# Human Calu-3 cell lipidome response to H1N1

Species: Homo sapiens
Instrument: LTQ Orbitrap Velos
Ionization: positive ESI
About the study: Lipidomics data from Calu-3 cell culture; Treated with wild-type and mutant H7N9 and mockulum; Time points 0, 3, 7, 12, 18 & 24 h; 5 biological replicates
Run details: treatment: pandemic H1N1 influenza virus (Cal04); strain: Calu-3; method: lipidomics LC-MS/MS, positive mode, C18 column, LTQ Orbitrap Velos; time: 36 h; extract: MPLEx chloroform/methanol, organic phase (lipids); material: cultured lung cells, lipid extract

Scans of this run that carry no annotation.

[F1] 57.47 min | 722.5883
very strong: m/z 184.0711
strong: m/z 185.0746
medium: m/z 186.0753

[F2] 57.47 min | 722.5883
very strong: m/z 184.0329
strong: m/z 185.0139
medium: m/z 186.0930

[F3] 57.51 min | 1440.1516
very strong: m/z 720.6295
strong: m/z 721.6037; 719.6575; 718.6384
medium: m/z 734.6307; 722.5740; 903.6523; 733.6967; 732.6133; 735.6163; 1381.1162; 902.7327

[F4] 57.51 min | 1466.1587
very strong: m/z 721.6604; 720.6676; 745.6323
strong: m/z 744.6598; 746.6309; 722.6390
medium: m/z 759.6580; 735.6644; 758.7327; 719.7295; 734.7355; 928.7013; 747.6430; 1407.1448; 1406.0618; 760.7033; 718.7156; 904.7979; 927.7197; 929.7355; 903.8029; 748.6203

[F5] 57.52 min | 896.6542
very strong: m/z 836.6044; 504.4050
strong: m/z 837.7007; 878.6564; 489.0068; 863.2384; 826.5496; 492.4367; 558.5435; 478.3499; 711.6442; 465.4893; 460.2756; 490.3678; 184.0025
medium: m/z 656.7201; 809.0077; 518.2693; 713.7982; 464.4367; 433.2389; 614.3082; 620.6293; 390.1728; 629.7025; 603.5486; 653.6144

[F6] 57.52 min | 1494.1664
very strong: m/z 774.6420; 720.6179; 775.6604
strong: m/z 719.6076; 718.6109
medium: m/z 788.7209; 734.6323; 789.7195; 748.6481; 957.7177; 745.6199; 721.6317; 747.6888; 776.6650; 749.6967; 744.6180; 732.6176; 733.6082; 1434.1626; 746.6074; 760.6871; 1435.1984; 772.7257; 773.6737; 958.7229

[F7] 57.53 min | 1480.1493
very strong: m/z 720.6889; 760.6237
strong: m/z 761.6383; 718.6229; 719.6176; 759.6766; 721.6012; 758.5851; 734.7029
medium: m/z 735.6481; 774.7735; 943.7314; 745.6403; 744.6980; 762.5983; 733.7419; 775.7384; 1421.2135; 1420.1007; 903.7407; 732.6348; 746.6847; 773.7800

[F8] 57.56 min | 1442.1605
very strong: m/z 721.6528; 720.6783
strong: m/z 722.6638
medium: m/z 735.6489; 734.6368; 904.7034; 903.7368; 736.7126

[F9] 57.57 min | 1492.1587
very strong: m/z 746.5775; 745.6224; 747.5837; 744.6201
strong: m/z 774.7211; 718.6100; 771.6448; 720.6415; 770.7395; 721.6335; 748.5752
medium: m/z 760.6768; 759.7245; 772.6538; 1432.1848; 761.6567; 722.7783; 758.6697; 732.6554; 929.6887; 785.6522; 928.7024; 734.7927; 1433.2118; 735.6187; 788.7308; 927.7491; 957.7159

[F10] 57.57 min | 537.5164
very strong: m/z 282.2755
strong: m/z 299.3021; 281.2919
medium: m/z 95.0845

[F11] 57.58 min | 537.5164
very strong: m/z 281.1953; 263.2574
strong: m/z 225.2021; 155.1562; 127.1597
medium: m/z 165.1831; 169.1706; 239.2919; 183.0579; 113.1115; 137.1482; 257.2794

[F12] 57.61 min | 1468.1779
very strong: m/z 747.6360; 721.6246; 720.6429; 746.6615; 722.6492; 748.6466
strong: m/z 723.7264; 745.7162; 761.6834
medium: m/z 930.3776; 760.6418; 735.6519; 744.7959; 931.5979; 736.5995; 762.6209; 734.6616; 1409.2974; 904.7689; 724.6990; 737.5424; 905.7520; 1408.3132; 749.6906

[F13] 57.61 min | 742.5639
very strong: m/z 683.4897
strong: m/z 537.5171; 742.5623; 146.9800
medium: m/z 184.0710; 559.4993; 682.4773

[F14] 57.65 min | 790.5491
very strong: m/z 184.0708
medium: m/z 185.0743; 186.0754; 649.5059

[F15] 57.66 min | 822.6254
very strong: m/z 763.5903
strong: m/z 184.0642
medium: m/z 152.1117; 804.9950; 676.7467; 766.6085; 639.6805; 616.9531; 401.9980

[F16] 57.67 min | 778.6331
very strong: m/z 184.0711
strong: m/z 186.0748; 185.0744
medium: m/z 146.9794

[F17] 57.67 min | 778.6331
very strong: m/z 390.3853; 637.4918
strong: m/z 760.6246; 491.6707; 593.6797; 719.5471; 184.1064; 389.3997; 595.6469
medium: m/z 490.4203; 657.9016; 394.2944; 391.3545; 735.5411; 185.1249; 625.4715; 393.4030; 578.7395; 721.3964; 492.4651; 504.7181; 392.2675; 453.4682; 388.3942; 563.6371; 564.7137; 570.9773; 416.3643

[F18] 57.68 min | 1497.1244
very strong: m/z 184.0708
strong: m/z 185.0744
medium: m/z 198.0866; 1297.6509; 186.0751; 104.1057; 464.3456; 124.9985

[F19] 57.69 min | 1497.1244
very strong: m/z 721.6805; 1137.4108; 775.7368; 776.6896; 1125.5477; 720.6810; 1123.6494; 777.7682; 722.7194; 1138.3380
strong: m/z 1124.6666; 1136.4124; 748.6249; 723.7433; 749.6456; 1139.0433; 960.8027; 736.5902
medium: m/z 789.8110; 1126.6652; 790.6919; 774.5684; 747.6464; 857.3105; 735.6824; 958.6407; 855.5155; 754.5496

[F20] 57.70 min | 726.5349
very strong: m/z 364.2444
strong: m/z 708.8044; 363.2380
medium: m/z 585.6549; 337.2383; 265.2694; 563.6720; 364.9731

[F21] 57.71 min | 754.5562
very strong: m/z 390.3035; 266.2808; 95.0845; 267.2842; 391.3070; 93.0689
strong: m/z 389.2999; 91.0532; 121.0998; 119.0843; 109.1000; 107.0845; 105.0688; 133.0992; 135.1149; 365.2604; 184.0713; 131.0841; 364.2575; 122.1030; 268.2881; 96.0875; 94.0722; 134.1025; 92.0565
medium: m/z 120.0873; 146.9798; 97.1001

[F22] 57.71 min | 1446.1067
very strong: m/z 184.0712
strong: m/z 186.0749; 1297.9124; 185.0747
medium: m/z 1184.2415; 1160.2803; 372.0716; 884.1693; 785.4084; 582.1475; 1437.7361; 632.1829; 98.0059; 926.3727; 314.7976; 648.6371; 524.6066; 187.7811

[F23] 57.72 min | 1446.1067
very strong: m/z 1422.0952
medium: m/z 724.6483; 1386.9741; 628.8442; 1087.7992; 946.5817; 962.7780; 1186.3855; 1323.5460

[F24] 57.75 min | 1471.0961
very strong: m/z 184.0710
strong: m/z 185.0744; 186.0754

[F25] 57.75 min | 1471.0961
very strong: m/z 749.7087; 748.6385; 747.6870; 722.6929; 721.7329; 723.6573
strong: m/z 750.7692; 724.7620; 762.7360; 720.6754; 746.7302; 932.8484; 1411.2279
medium: m/z 761.6831; 905.9220; 735.8010; 736.7065; 907.8434; 738.7786; 763.5474; 906.8687; 931.7911; 935.2421

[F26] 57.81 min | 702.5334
very strong: m/z 339.2851
strong: m/z 313.2699; 364.2568
medium: m/z 266.2808; 95.0845; 121.0998; 135.1152; 109.0999

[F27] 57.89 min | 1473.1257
very strong: m/z 722.7183; 749.6555; 723.7376; 751.7280; 906.9570; 768.5306
strong: m/z 833.6047; 748.8234; 763.8644; 750.7191; 721.6836; 734.7549; 720.6819; 762.6128; 934.1492
medium: m/z 1420.7256; 1231.9180; 747.6964; 739.1488; 679.2411; 1026.5104; 709.9949; 316.3302; 1065.9596; 1421.4280; 812.6747; 856.5320; 1105.7137

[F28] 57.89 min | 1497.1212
very strong: m/z 184.0710
strong: m/z 185.0745
medium: m/z 186.0751; 124.9982

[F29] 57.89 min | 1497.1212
very strong: m/z 748.6720; 749.6964; 747.6998
strong: m/z 750.6371; 746.6614
medium: m/z 763.6900; 762.7188; 761.6633; 1437.2688; 932.7576; 1124.7802; 931.7712; 1137.2822; 751.8345; 721.7193

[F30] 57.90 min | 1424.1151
very strong: m/z 722.4362; 720.4639; 1351.0516; 702.6918
strong: m/z 1192.1439; 1225.9785; 1103.9890; 686.2010; 1328.0005; 1309.2219; 679.9556; 853.8149; 681.7924; 1201.8446
medium: m/z 1235.3695; 1001.7566; 1078.6178

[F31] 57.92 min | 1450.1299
very strong: m/z 184.0707
strong: m/z 1297.5387
medium: m/z 1185.1212; 1190.9940; 232.8760; 830.9477; 596.3729; 646.9883; 591.6125; 810.8676; 1260.3950; 1208.0616; 981.4202; 497.7055; 998.9578; 498.3085; 542.2897; 412.3120; 107.1123

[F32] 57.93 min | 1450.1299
very strong: m/z 746.7386; 732.5308; 704.5957; 747.6777; 744.9650
strong: m/z 720.8358; 718.7026; 703.6283; 761.6858; 706.5861; 1390.1072; 717.5844; 929.6790; 883.6154
medium: m/z 654.6298; 1421.2659; 1432.1379; 1371.3466; 930.7947; 605.7706; 786.8515; 745.6832; 760.5972; 705.7753; 285.7939; 1252.7089

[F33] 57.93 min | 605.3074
very strong: m/z 279.1112; 271.2025
strong: m/z 335.1733; 605.3080; 223.0492; 215.1405; 297.1217
medium: m/z 213.1613; 159.0786; 243.1715; 343.0822; 193.0389; 241.0596; 493.1846; 361.0927; 147.1151; 121.0999

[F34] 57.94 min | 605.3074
very strong: m/z 265.2377
strong: m/z 493.3354; 549.3058; 267.2777; 335.2779; 341.3410; 279.0796
medium: m/z 342.2457; 264.2427; 266.2999; 135.1204; 531.5155; 149.1052; 321.3304; 320.7238; 297.1223; 322.3599; 193.0395; 167.0194; 530.6135; 245.1969; 323.2934; 163.1925; 548.6525; 241.0456; 248.2737; 175.0844; 223.1437

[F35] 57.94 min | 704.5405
very strong: m/z 184.0708; 340.2885; 341.2914; 339.2850
strong: m/z 267.2844; 95.0844; 266.2804; 121.0996; 135.1149
medium: m/z 109.0999; 97.1000; 268.2880; 314.2727; 96.0880; 149.1304; 365.2594; 122.1030; 136.1182; 364.2544; 185.0740; 93.0689; 366.2627; 248.2421; 111.1156; 107.0844; 124.9986; 313.2700; 123.1149

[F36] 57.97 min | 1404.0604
very strong: m/z 703.7953; 801.4340
strong: m/z 463.4270; 1011.3250; 357.8773; 608.2726; 1369.3678; 555.2706; 286.0510; 714.4000
medium: m/z 722.3044

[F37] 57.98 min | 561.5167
very strong: m/z 279.2649; 95.0845
strong: m/z 121.0997; 109.1000; 135.1151; 93.0689; 97.1001; 97.0638; 107.0844; 149.1306
medium: m/z 123.1154; 561.5157; 111.1156; 265.2515; 137.1310

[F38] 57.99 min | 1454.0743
very strong: m/z 720.7169; 721.7555
strong: m/z 747.6933; 734.5909; 706.5264; 707.5703; 733.6646; 732.7649
medium: m/z 708.6281; 746.6654; 1394.3501; 886.5638; 760.9799; 916.6366; 903.7402; 751.3135; 904.8938; 704.5999; 752.9254; 761.6302; 805.4871; 748.8959; 1037.3837; 611.6783; 483.3764; 735.6218

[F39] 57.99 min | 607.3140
very strong: m/z 607.3134; 280.1142; 279.1109
strong: m/z 281.1166
medium: m/z 223.0487; 298.1250; 224.0522; 344.0854; 495.1912; 299.1266; 297.1217; 336.1766; 551.2529; 362.0951; 242.0625; 345.0876; 241.0593; 494.1871; 337.1786
weak: m/z 363.0974; 335.1720; 343.0829; 418.1555; 439.1273; 243.0651; 354.1859; 361.0921; 225.0514

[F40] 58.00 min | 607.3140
very strong: m/z 280.1988; 551.3019; 495.2946; 279.2338
strong: m/z 241.1035; 336.1889; 297.2609; 298.1184; 242.0579; 550.4172; 337.3190; 494.2970; 224.0845; 335.1869; 225.0551; 243.1723; 437.2717; 343.1747; 438.2007
medium: m/z 273.2715; 493.6605; 281.1743; 355.3109; 431.3136; 345.0903; 486.6694; 223.1183; 399.2147

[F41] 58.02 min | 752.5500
very strong: m/z 364.2348
strong: m/z 389.2964; 734.6028; 390.2735
medium: m/z 392.2638; 363.3884

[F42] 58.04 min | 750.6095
very strong: m/z 184.0711
strong: m/z 186.0753; 185.0747
medium: m/z 187.0789

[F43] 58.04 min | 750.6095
very strong: m/z 184.0080
strong: m/z 184.9835; 186.0655
medium: m/z 186.9532; 390.3149; 387.2897; 707.7222; 732.5686; 364.2933

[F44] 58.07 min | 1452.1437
very strong: m/z 720.6461; 746.6875; 732.7185
strong: m/z 706.6508; 734.6677
medium: m/z 1393.1993; 747.7126; 776.7502; 929.6864; 702.7607; 930.7037; 733.7523; 704.5804; 903.7692; 760.8516; 915.8047; 888.6426; 718.6852; 829.7682

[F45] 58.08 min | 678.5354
very strong: m/z 537.5165; 314.2731
strong: m/z 313.2699; 315.2762; 184.0708; 282.2752
medium: m/z 365.2598; 239.2337; 95.0846; 109.0996; 99.1155; 297.2745

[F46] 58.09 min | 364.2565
very strong: m/z 266.3267

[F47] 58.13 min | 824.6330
very strong: m/z 184.0377
strong: m/z 185.0590
medium: m/z 765.5699; 262.0988; 644.6653; 683.5374; 641.4061; 781.5957; 662.7223

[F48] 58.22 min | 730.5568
very strong: m/z 340.2883; 341.2914; 339.2849; 184.0709
strong: m/z 391.2753
medium: m/z 390.2713; 392.2784

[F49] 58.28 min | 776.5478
very strong: m/z 184.0708
strong: m/z 385.2686; 185.0743; 186.0750
medium: m/z 294.3114; 392.2867; 187.0795; 93.0688

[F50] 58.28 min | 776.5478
very strong: m/z 392.3183
strong: m/z 385.2865; 758.6034
medium: m/z 591.6350

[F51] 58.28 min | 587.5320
very strong: m/z 95.0844; 121.0998; 109.0999
strong: m/z 135.1152; 93.0688; 107.0844; 123.1156; 305.2803; 587.5342; 133.0995; 119.0841; 97.1001; 91.0533; 105.0686; 97.0637; 149.1306; 147.1148
medium: m/z 161.1301; 111.1156; 137.1303; 123.0786; 137.0942; 247.2396; 265.2500; 163.1469; 264.2650; 95.0479; 569.5189
